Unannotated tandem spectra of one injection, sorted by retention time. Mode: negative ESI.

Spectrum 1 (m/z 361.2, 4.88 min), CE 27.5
<masses>297.3 299.2 300.3 317.3 318.3 325.2 343.3 344.3</masses>
<heights>2 100 21 24 5 3 43 9</heights>

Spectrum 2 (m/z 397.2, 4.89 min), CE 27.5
<masses>277.2 278.2 285.0 301.1 311.1 311.9 323.4 334.2 335.0 350.7 352.1 353.1 354.5 360.2 364.0 366.4 367.4 369.3 378.3 379.2 380.3 397.3</masses>
<heights>100 25 10 9 9 19 21 50 22 10 15 68 11 9 17 16 9 19 37 58 43 12</heights>

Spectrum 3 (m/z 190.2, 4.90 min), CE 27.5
<masses>190.2</masses>
<heights>100</heights>

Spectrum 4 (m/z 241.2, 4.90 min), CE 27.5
<masses>82.9 84.9 111.0 129.1 130.1 195.2 197.3 221.1 223.2 224.2</masses>
<heights>4 2 7 100 2 4 4 2 74 5</heights>

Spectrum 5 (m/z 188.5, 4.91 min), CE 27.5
<masses>110.9 120.2 141.1 155.3 169.1</masses>
<heights>3 15 8 8 100</heights>

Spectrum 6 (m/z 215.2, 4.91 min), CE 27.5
<masses>169.1 170.0 171.2 179.1 195.0 197.0 198.1</masses>
<heights>31 4 3 7 5 100 11</heights>

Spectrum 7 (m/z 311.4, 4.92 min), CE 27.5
<masses>139.1 171.1 193.1 211.1 293.1 294.3</masses>
<heights>4 8 2 5 100 15</heights>

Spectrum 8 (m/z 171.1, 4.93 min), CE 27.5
<masses>127.2 153.0 171.0</masses>
<heights>1 1 100</heights>

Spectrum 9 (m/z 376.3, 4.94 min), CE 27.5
<masses>181.1 234.1 257.1 298.4 299.2 301.1 302.2 311.2 314.4 315.1 318.4 330.5 331.3 332.3 343.2 344.1 345.2 357.2 358.2 359.3 360.3 361.1</masses>
<heights>6 11 9 5 10 38 11 12 7 5 5 9 8 5 54 23 6 28 100 35 22 8</heights>

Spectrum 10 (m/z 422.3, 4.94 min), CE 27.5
<masses>123.9 151.0 203.1 216.0 228.9 232.0 233.1 256.1 257.1 314.1 316.1 317.1 359.1 377.2 378.2 390.1 392.3 403.3 404.1 405.1 406.2 407.2</masses>
<heights>47 7 21 3 4 24 3 33 4 5 100 17 2 6 5 2 4 3 2 2 5 3</heights>

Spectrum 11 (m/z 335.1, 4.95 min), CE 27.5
<masses>191.0 203.1 204.3 207.1 219.1 237.2 247.1 251.2 255.2 259.2 260.2 273.2 289.3 290.2 291.2 295.0 299.3 300.3 315.3 316.3 317.2 318.2</masses>
<heights>2 6 2 16 3 3 22 3 4 11 2 4 3 5 3 29 14 3 7 11 100 9</heights>

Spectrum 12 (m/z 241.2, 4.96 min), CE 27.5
<masses>88.0 97.0 110.9 112.2 113.1 127.1 128.2 129.0 167.2 181.1 183.9 184.8 185.5 194.8 196.0 197.1 209.1 213.2 221.0 223.1 224.3 225.0</masses>
<heights>4 3 4 3 18 100 4 6 4 4 26 14 2 5 6 17 2 3 2 37 6 5</heights>

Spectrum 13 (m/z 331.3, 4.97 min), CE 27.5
<masses>287.1 313.2 314.3 331.3</masses>
<heights>2 100 25 5</heights>

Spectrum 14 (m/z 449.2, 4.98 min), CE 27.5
<masses>242.9 285.2 355.1 385.2 386.1 404.2 419.2 430.6 431.2 432.2</masses>
<heights>22 4 7 100 21 5 4 2 5 3</heights>

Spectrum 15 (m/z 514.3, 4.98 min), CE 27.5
<masses>333.1 351.3 353.3 354.3 369.6 371.4 394.4 411.2 412.3 414.5 430.4 431.3 432.4 433.5 469.4 470.3 486.2 495.3 496.3 497.5 512.3 514.3</masses>
<heights>1 1 8 3 1 4 1 1 3 1 2 1 2 1 1 1 1 2 9 3 2 100</heights>

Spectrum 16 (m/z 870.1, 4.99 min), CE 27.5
<masses>285.4 498.4 514.3 519.2 520.4 723.3 749.4 750.4 793.7 808.4 824.6 825.2 826.2 852.0 852.7</masses>
<heights>3 2 4 4 3 31 31 10 6 100 2 3 3 4 4</heights>

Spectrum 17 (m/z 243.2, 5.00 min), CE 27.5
<masses>97.0 99.1 127.0 158.1 197.1 198.1 207.2 208.3 223.1 224.1 225.2 226.2 243.2</masses>
<heights>5 8 16 2 100 13 13 2 15 20 21 2 7</heights>

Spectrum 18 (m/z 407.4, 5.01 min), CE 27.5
<masses>251.2 289.2 290.4 325.3 327.3 328.3 341.3 343.2 344.5 345.3 346.3 353.2 354.2 371.2 372.2 389.3</masses>
<heights>7 13 2 7 15 4 3 70 28 100 24 16 5 13 4 6</heights>

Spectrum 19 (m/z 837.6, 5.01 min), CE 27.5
<masses>289.4 343.4 407.4 408.4 409.2 410.2 411.3 412.3 429.3 430.4</masses>
<heights>2 4 100 23 10 3 34 7 51 9</heights>

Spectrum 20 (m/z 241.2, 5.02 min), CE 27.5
<masses>80.9 83.0 139.1 141.1 157.1 197.1 198.1 223.1 224.1</masses>
<heights>3 12 7 3 26 16 3 100 14</heights>

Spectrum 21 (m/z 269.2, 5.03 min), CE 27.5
<masses>169.1 170.1 171.1 209.2 221.3 223.2 224.3 225.3 249.2 250.4 251.2 252.2 269.3</masses>
<heights>55 3 4 2 3 13 6 4 2 10 100 12 2</heights>

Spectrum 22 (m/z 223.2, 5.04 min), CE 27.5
<masses>96.1 98.0 124.1 141.1 195.1 205.1 223.0</masses>
<heights>15 4 9 100 6 8 3</heights>

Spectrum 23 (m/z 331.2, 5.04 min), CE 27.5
<masses>313.3 314.3 331.3</masses>
<heights>100 21 4</heights>

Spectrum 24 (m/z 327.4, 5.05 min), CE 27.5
<masses>165.1 197.2 213.2 251.1 265.1 268.9 277.1 282.2 283.2 293.2 295.2 296.2 297.3 298.3 308.3 309.2 310.3</masses>
<heights>3 3 2 7 78 4 4 4 3 3 100 21 9 2 9 30 3</heights>

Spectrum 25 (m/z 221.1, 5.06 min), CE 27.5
<masses>123.2 177.1 203.1</masses>
<heights>5 100 9</heights>

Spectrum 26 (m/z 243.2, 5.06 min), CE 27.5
<masses>83.0 84.9 141.0 157.1 197.1 198.1 199.1 207.1 223.2 224.5 225.2</masses>
<heights>2 4 14 2 100 12 3 8 8 3 12</heights>

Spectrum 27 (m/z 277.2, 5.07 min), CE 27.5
<masses>205.2 233.1</masses>
<heights>63 100</heights>

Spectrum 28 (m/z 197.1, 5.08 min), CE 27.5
<masses>82.9 153.1 154.1 165.0 179.1 180.0 181.2 197.1</masses>
<heights>1 2 1 4 28 1 1 100</heights>

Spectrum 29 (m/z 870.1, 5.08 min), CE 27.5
<masses>285.2 508.2 723.5 749.4 750.4 793.6 808.4</masses>
<heights>2 2 31 38 12 8 100</heights>

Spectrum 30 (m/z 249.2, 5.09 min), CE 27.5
<masses>205.1 206.1</masses>
<heights>100 10</heights>

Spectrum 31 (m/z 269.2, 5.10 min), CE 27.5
<masses>97.0 125.0 139.2 141.0 143.0 144.1 153.2 155.0 183.0 197.2 205.0 206.2 223.2 224.2 225.2 226.2 233.1 249.2 250.2 251.2 252.3 269.3</masses>
<heights>3 17 4 16 100 3 4 3 2 3 12 3 8 7 75 14 2 3 11 79 8 4</heights>

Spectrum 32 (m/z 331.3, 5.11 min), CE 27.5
<masses>313.3 314.3 331.3</masses>
<heights>100 17 3</heights>

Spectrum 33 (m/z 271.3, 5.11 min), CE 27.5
<masses>113.0 139.0 141.1 225.2 226.2 252.3 253.2 254.2 269.2 271.2</masses>
<heights>4 3 8 52 8 4 100 13 4 3</heights>

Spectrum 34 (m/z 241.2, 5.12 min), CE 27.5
<masses>141.0</masses>
<heights>100</heights>

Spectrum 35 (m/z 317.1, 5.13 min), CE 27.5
<masses>229.2 273.1 299.1</masses>
<heights>2 100 2</heights>

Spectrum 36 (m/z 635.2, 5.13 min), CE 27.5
<masses>245.1 307.1 407.2 408.3 463.3 481.3 482.3 543.2</masses>
<heights>7 8 100 13 8 27 4 13</heights>

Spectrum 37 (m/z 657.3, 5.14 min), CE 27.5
<masses>245.0 253.3 329.1 330.1 381.0 403.0 421.0 481.2 482.3 565.2 566.4</masses>
<heights>33 11 46 2 4 7 3 100 21 46 9</heights>

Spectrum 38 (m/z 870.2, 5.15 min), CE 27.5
<masses>285.3 722.9 723.6 749.5 750.6 793.4 808.4</masses>
<heights>2 4 27 41 10 7 100</heights>

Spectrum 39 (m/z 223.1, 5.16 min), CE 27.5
<masses>203.2 205.1 223.1</masses>
<heights>4 100 40</heights>

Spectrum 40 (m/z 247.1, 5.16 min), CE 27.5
<masses>149.1 203.1 229.1</masses>
<heights>9 100 3</heights>

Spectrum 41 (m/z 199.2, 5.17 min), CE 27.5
<masses>181.0 199.1</masses>
<heights>1 100</heights>

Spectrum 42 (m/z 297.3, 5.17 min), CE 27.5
<masses>169.1 185.1 186.2 251.4 279.2 280.3</masses>
<heights>8 100 4 2 51 7</heights>

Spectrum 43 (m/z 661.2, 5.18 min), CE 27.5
<masses>245.2 279.3 307.1 415.2 433.2 434.2 489.3 507.3 508.3 569.2 570.2</masses>
<heights>9 3 8 2 100 15 12 26 5 12 2</heights>

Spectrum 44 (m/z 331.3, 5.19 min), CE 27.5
<masses>279.2 313.3 314.3 331.3</masses>
<heights>3 100 24 4</heights>

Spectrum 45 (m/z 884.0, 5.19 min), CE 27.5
<masses>394.3 417.4 577.2 579.6 597.4 703.1 723.3 748.5 749.3 750.3 761.3 762.1 806.1 808.1 808.7 813.3 820.6 821.8 822.6 850.3 851.3 866.4</masses>
<heights>14 10 5 22 6 6 24 7 38 5 17 6 42 42 100 7 57 20 13 7 6 7</heights>

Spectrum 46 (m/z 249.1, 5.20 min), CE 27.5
<masses>151.1 205.1 229.2 231.3</masses>
<heights>6 100 3 19</heights>

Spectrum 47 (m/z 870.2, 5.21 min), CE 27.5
<masses>285.2 723.4 749.5 750.4 793.4 807.8 808.4</masses>
<heights>2 36 51 12 8 16 100</heights>

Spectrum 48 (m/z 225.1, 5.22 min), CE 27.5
<masses>207.2 208.3 225.2</masses>
<heights>7 1 100</heights>

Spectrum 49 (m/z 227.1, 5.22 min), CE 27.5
<masses>208.2 209.2 227.2</masses>
<heights>57 5 100</heights>

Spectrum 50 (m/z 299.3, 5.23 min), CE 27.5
<masses>139.1 140.1 155.1 156.1 167.0 169.1 182.9 184.0 185.0 186.0 199.1 234.2 252.5 253.3 254.3 255.3 280.3 281.2 282.3 283.1 297.5 299.3</masses>
<heights>6 6 8 10 5 9 25 33 22 4 4 5 4 53 66 5 8 100 16 5 9 5</heights>

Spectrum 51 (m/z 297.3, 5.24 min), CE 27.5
<masses>139.1 155.2 156.2 167.2 169.3 183.0 184.1 185.0 198.0 225.1 233.1 239.1 251.2 253.2 254.2 279.1 297.1</masses>
<heights>23 19 2 3 2 73 48 5 5 4 6 2 5 100 18 6 28</heights>

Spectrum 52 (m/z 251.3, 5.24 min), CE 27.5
<masses>152.1 205.1 206.1 207.2 230.3 232.1 248.2</masses>
<heights>4 13 100 8 3 12 6</heights>

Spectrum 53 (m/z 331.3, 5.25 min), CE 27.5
<masses>313.3 314.3 331.2</masses>
<heights>100 16 3</heights>

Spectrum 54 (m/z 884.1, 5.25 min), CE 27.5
<masses>281.3 305.1 417.2 579.3 581.5 597.3 606.1 643.4 721.7 723.5 735.4 736.3 749.5 750.4 762.4 806.3 807.3 808.3 809.2 820.3 821.4 822.5</masses>
<heights>9 5 9 16 8 5 7 5 6 7 20 8 26 7 7 21 7 100 5 48 21 9</heights>

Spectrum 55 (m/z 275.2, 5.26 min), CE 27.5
<masses>177.2 231.2 257.2</masses>
<heights>13 100 6</heights>

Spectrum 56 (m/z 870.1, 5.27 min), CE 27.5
<masses>508.2 723.5 749.5 750.5 793.3 794.6 808.3</masses>
<heights>2 28 43 9 6 2 100</heights>

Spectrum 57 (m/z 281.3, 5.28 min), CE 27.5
<masses>83.0 96.9 127.2 149.0 195.0 209.3 225.3 235.3 237.1 249.2 251.4 263.2 264.2 281.3</masses>
<heights>2 7 9 2 4 2 3 3 2 3 2 100 17 83</heights>

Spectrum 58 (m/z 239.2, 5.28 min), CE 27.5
<masses>95.3 97.0 219.3 221.2 222.2 239.1</masses>
<heights>1 1 1 15 2 100</heights>

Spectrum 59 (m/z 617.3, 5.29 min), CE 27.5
<masses>203.3 223.0 240.9 242.0 257.2 258.4 301.2 302.2 315.0 316.0 333.2 437.1 438.3 455.4</masses>
<heights>2 7 38 5 28 4 90 15 75 6 4 100 18 3</heights>

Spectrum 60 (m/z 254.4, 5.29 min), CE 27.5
<masses>197.2 211.2 233.5 234.4 235.3 237.1 254.3</masses>
<heights>1 1 7 19 7 3 100</heights>

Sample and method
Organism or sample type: Rattus norvegicus
Instrument: Thermo Q Exactive Orbitrap
Method: negative mode, reversed phase C18-PFP
Material: brain tissue
This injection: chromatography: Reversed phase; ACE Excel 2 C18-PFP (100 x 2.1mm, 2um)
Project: Cocaine administration and withdrawal
